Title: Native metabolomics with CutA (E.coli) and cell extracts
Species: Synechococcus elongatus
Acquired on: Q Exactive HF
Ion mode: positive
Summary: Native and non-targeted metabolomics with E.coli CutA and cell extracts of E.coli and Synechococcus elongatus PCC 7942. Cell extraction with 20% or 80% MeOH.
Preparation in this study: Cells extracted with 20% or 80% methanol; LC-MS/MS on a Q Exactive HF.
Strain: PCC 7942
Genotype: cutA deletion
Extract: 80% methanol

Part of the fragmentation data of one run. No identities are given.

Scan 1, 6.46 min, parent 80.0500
Very strong (> 60 %): 80.0500, 53.0029
Medium (5–25 %): 53.9981
Weak (≤ 5 %): 58.0651

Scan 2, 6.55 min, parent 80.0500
Very strong (> 60 %): 80.0500
Strong (25–60 %): 53.0029
Medium (5–25 %): 53.9982
Weak (≤ 5 %): 74.9069

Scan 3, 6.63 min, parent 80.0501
Very strong (> 60 %): 80.0501, 53.0029
Medium (5–25 %): 53.9983
Weak (≤ 5 %): 51.0218, 50.9215

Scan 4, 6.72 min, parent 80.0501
Very strong (> 60 %): 80.0500, 53.0029
Medium (5–25 %): 53.9980

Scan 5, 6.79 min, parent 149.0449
Very strong (> 60 %): 91.0579
Strong (25–60 %): 149.0441, 121.0281, 93.0375, 73.0476
Medium (5–25 %): 141.1585, 89.1236, 75.0267, 65.0391, 61.9300, 57.9383

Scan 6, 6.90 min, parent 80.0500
Very strong (> 60 %): 80.0500, 53.0029
Medium (5–25 %): 53.9981
Weak (≤ 5 %): 74.0491

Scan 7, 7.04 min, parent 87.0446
Very strong (> 60 %): 87.0445, 69.0705
Strong (25–60 %): 56.9655
Medium (5–25 %): 84.0154, 75.0101, 59.0499, 55.0549, 53.0029

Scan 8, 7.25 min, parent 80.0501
Very strong (> 60 %): 80.0500, 53.0029
Medium (5–25 %): 53.9981
Weak (≤ 5 %): 67.6376, 60.5888, 56.6784

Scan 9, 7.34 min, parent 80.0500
Very strong (> 60 %): 80.0500, 53.0029
Medium (5–25 %): 53.9980
Weak (≤ 5 %): 52.0188

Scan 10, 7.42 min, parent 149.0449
Very strong (> 60 %): 91.0578
Strong (25–60 %): 149.0446, 121.0285, 93.0368, 75.0267, 73.0472
Medium (5–25 %): 143.0002, 121.0382, 120.9622, 65.0392, 58.0670, 55.0600

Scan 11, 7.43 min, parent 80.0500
Very strong (> 60 %): 80.0500, 53.0029
Medium (5–25 %): 53.9982
Weak (≤ 5 %): 53.0393

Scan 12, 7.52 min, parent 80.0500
Very strong (> 60 %): 80.0500, 53.0029
Medium (5–25 %): 53.9981
Weak (≤ 5 %): 53.0394

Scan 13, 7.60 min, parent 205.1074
Very strong (> 60 %): 171.0140
Medium (5–25 %): 197.0659, 155.0190, 153.0036

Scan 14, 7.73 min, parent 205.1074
Very strong (> 60 %): 171.0139
Medium (5–25 %): 197.0655, 155.0189, 153.0035

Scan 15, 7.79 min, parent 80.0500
Very strong (> 60 %): 80.0500, 53.0029
Medium (5–25 %): 53.9980
Weak (≤ 5 %): 76.0265

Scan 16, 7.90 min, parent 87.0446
Very strong (> 60 %): 87.0446, 69.0705
Strong (25–60 %): 56.9655
Medium (5–25 %): 84.0155, 59.0499, 55.0549, 53.0030

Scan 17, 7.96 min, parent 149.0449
Very strong (> 60 %): 91.0579
Strong (25–60 %): 149.0444, 121.0284, 93.0373, 75.0267, 73.0476
Medium (5–25 %): 142.1305, 93.8784, 80.9974, 65.0392

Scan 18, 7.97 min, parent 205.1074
Very strong (> 60 %): 171.0140
Medium (5–25 %): 197.0658, 155.0192, 153.0032

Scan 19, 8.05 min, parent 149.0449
Very strong (> 60 %): 91.0578
Strong (25–60 %): 149.0445, 121.0285, 93.0374, 73.0473
Medium (5–25 %): 121.0383, 75.0264, 65.0391

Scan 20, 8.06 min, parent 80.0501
Very strong (> 60 %): 80.0500, 53.0029
Medium (5–25 %): 53.9980

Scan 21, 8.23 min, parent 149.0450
Very strong (> 60 %): 91.0580
Strong (25–60 %): 149.0445, 121.0288, 93.0376, 75.0266, 73.0476
Medium (5–25 %): 126.1330, 121.0387, 91.8981, 65.0392

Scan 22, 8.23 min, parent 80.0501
Very strong (> 60 %): 80.0500, 53.0029
Medium (5–25 %): 53.9980

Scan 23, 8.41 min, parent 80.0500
Very strong (> 60 %): 80.0500, 53.0029
Medium (5–25 %): 53.9981
Weak (≤ 5 %): 53.0392

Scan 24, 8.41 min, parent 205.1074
Very strong (> 60 %): 171.0139
Medium (5–25 %): 197.0658, 155.0190, 153.0033

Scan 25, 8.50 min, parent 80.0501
Very strong (> 60 %): 80.0500
Strong (25–60 %): 53.0029
Medium (5–25 %): 53.9982
Weak (≤ 5 %): 76.6812, 73.4056, 69.5880, 67.8405, 56.4998, 51.3189

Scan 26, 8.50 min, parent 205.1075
Very strong (> 60 %): 171.0140
Medium (5–25 %): 197.0660, 155.0191, 153.0034

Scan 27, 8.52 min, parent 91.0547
Very strong (> 60 %): 91.0545
Strong (25–60 %): 89.0024, 88.0048
Medium (5–25 %): 74.9380, 65.0392, 59.9308, 57.9354
Weak (≤ 5 %): 67.0737

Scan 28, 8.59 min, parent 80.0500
Very strong (> 60 %): 80.0500, 53.0029
Medium (5–25 %): 53.9981

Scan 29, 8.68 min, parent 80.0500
Very strong (> 60 %): 80.0500, 53.0029
Medium (5–25 %): 53.9982

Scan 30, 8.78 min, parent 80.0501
Very strong (> 60 %): 80.0500, 53.0029
Medium (5–25 %): 53.9981
Weak (≤ 5 %): 53.3219

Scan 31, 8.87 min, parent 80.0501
Very strong (> 60 %): 80.0501, 53.0029
Medium (5–25 %): 53.9982
Weak (≤ 5 %): 76.6050, 73.2732, 59.6428

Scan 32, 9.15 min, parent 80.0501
Very strong (> 60 %): 80.0500, 53.0029
Medium (5–25 %): 53.9982
Weak (≤ 5 %): 61.0702, 53.0394

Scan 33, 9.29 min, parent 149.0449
Very strong (> 60 %): 91.0578
Strong (25–60 %): 149.0444, 121.0285, 93.0369, 73.0472
Medium (5–25 %): 79.0019, 75.0268, 65.0393

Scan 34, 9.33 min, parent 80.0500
Very strong (> 60 %): 80.0500, 53.0029
Medium (5–25 %): 53.9981
Weak (≤ 5 %): 75.9789, 53.0393

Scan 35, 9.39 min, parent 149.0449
Very strong (> 60 %): 91.0577
Strong (25–60 %): 149.0449, 121.0285, 93.0368, 73.0471
Medium (5–25 %): 126.1575, 121.0400, 75.0266, 65.0391

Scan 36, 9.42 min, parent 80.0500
Very strong (> 60 %): 80.0500
Strong (25–60 %): 53.0029
Medium (5–25 %): 53.9981

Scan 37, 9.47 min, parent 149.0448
Very strong (> 60 %): 121.0285, 91.0579
Strong (25–60 %): 149.0448, 93.0375, 75.0266, 73.0475
Medium (5–25 %): 121.0394, 79.0549, 65.0392

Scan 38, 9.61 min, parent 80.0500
Very strong (> 60 %): 80.0500, 53.0029
Medium (5–25 %): 53.9981
Weak (≤ 5 %): 52.0189

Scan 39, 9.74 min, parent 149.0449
Very strong (> 60 %): 121.0290, 91.0578
Strong (25–60 %): 149.0448, 93.0375, 75.0266, 73.0473, 65.0391
Medium (5–25 %): 121.0387, 111.0437, 99.0722

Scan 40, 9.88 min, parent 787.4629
Very strong (> 60 %): 561.4493
Medium (5–25 %): 353.2654, 323.2182, 249.0034, 221.8163
Weak (≤ 5 %): 549.2333

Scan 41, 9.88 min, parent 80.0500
Very strong (> 60 %): 80.0500
Strong (25–60 %): 53.0029
Medium (5–25 %): 53.9982
Weak (≤ 5 %): 52.0189

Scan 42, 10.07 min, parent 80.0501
Very strong (> 60 %): 80.0500, 53.0029
Medium (5–25 %): 53.9981

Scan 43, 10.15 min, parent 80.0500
Very strong (> 60 %): 80.0501, 53.0029
Medium (5–25 %): 53.9981

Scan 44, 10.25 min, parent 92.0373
Very strong (> 60 %): 52.0189
Strong (25–60 %): 89.0023
Medium (5–25 %): 65.0265, 59.9307

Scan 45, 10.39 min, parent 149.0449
Very strong (> 60 %): 149.0444, 121.0285, 91.0580
Strong (25–60 %): 93.0370, 73.0474, 65.0393
Medium (5–25 %): 121.0383, 75.0268

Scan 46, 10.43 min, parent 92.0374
Very strong (> 60 %): 52.0189
Strong (25–60 %): 89.0025
Medium (5–25 %): 65.0268, 59.9307

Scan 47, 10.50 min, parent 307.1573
Very strong (> 60 %): 229.0014, 214.9857
Strong (25–60 %): 257.0317, 247.0110, 213.0063
Medium (5–25 %): 307.1566, 255.0536, 248.9915, 241.0379, 239.0577, 232.9958, 225.0416, 198.9903, 197.0113
Weak (≤ 5 %): 230.9822, 217.0015, 190.8261, 55.0605

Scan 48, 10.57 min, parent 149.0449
Very strong (> 60 %): 121.0287, 91.0579
Strong (25–60 %): 149.0451, 93.0367, 75.0267, 73.0472, 65.0393
Medium (5–25 %): 121.0386

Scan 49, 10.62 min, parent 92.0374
Very strong (> 60 %): 52.0189
Strong (25–60 %): 89.0022
Medium (5–25 %): 90.0009, 65.0265, 59.9308

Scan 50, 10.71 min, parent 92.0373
Very strong (> 60 %): 52.0189
Medium (5–25 %): 90.0011, 89.0023, 66.0220, 65.0263, 59.9309

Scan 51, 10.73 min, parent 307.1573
Very strong (> 60 %): 229.0015
Strong (25–60 %): 247.0115, 214.9857, 213.0066
Medium (5–25 %): 307.1572, 275.0428, 257.0319, 255.0535, 248.9909, 241.0380, 239.0576, 232.9966, 230.9813, 225.0424, 223.1529, 198.9904, 197.0113

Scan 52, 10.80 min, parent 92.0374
Very strong (> 60 %): 52.0189
Medium (5–25 %): 90.0015, 89.0025, 65.0267, 59.9309

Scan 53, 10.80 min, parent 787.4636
Very strong (> 60 %): 561.4480
Medium (5–25 %): 323.2190, 223.8711, 59.0610

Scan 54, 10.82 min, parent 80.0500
Very strong (> 60 %): 80.0500, 53.0029
Medium (5–25 %): 53.9981
Weak (≤ 5 %): 53.0390

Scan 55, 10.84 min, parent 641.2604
Very strong (> 60 %): 581.2388
Strong (25–60 %): 599.2503, 571.2549
Medium (5–25 %): 623.2824, 605.2737, 581.1351, 567.2200, 553.2452, 550.2546, 549.2418, 547.2689, 545.2553, 543.2578, 539.2261, 515.2635, 511.2304, 493.2178, 483.2307, 477.2301, 221.2085
Weak (≤ 5 %): 506.2644, 251.1568

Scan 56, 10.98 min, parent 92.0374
Very strong (> 60 %): 52.0189
Medium (5–25 %): 89.0023, 66.0218, 65.0268, 59.9308

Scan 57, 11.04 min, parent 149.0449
Very strong (> 60 %): 121.0284, 91.0580
Strong (25–60 %): 149.0450, 73.0474, 65.0392
Medium (5–25 %): 121.0386, 93.0368, 78.0888, 77.9969, 75.0267

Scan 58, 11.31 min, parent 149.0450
Very strong (> 60 %): 121.0289
Strong (25–60 %): 149.0441, 121.0383, 91.0578, 73.0474, 65.0392
Medium (5–25 %): 75.0269

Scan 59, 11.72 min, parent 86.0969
Very strong (> 60 %): 86.0969
Strong (25–60 %): 58.0658, 57.0705
Weak (≤ 5 %): 80.9994, 69.0702

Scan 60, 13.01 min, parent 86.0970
Very strong (> 60 %): 86.0969
Strong (25–60 %): 58.0658, 57.0705
Weak (≤ 5 %): 63.9010

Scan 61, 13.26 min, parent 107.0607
Very strong (> 60 %): 66.0345
Strong (25–60 %): 107.0610
Medium (5–25 %): 80.0499, 74.9355, 52.9528

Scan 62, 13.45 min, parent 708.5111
Very strong (> 60 %): 495.2667
Strong (25–60 %): 551.3295, 439.2041, 383.1400, 327.0785, 219.2233
Medium (5–25 %): 607.3892, 515.3932, 497.5125, 303.3367, 219.1973, 96.0774, 57.0706, 51.0047

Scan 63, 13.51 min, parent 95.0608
Very strong (> 60 %): 95.0608
Medium (5–25 %): 68.0501, 54.0345
Weak (≤ 5 %): 53.9981
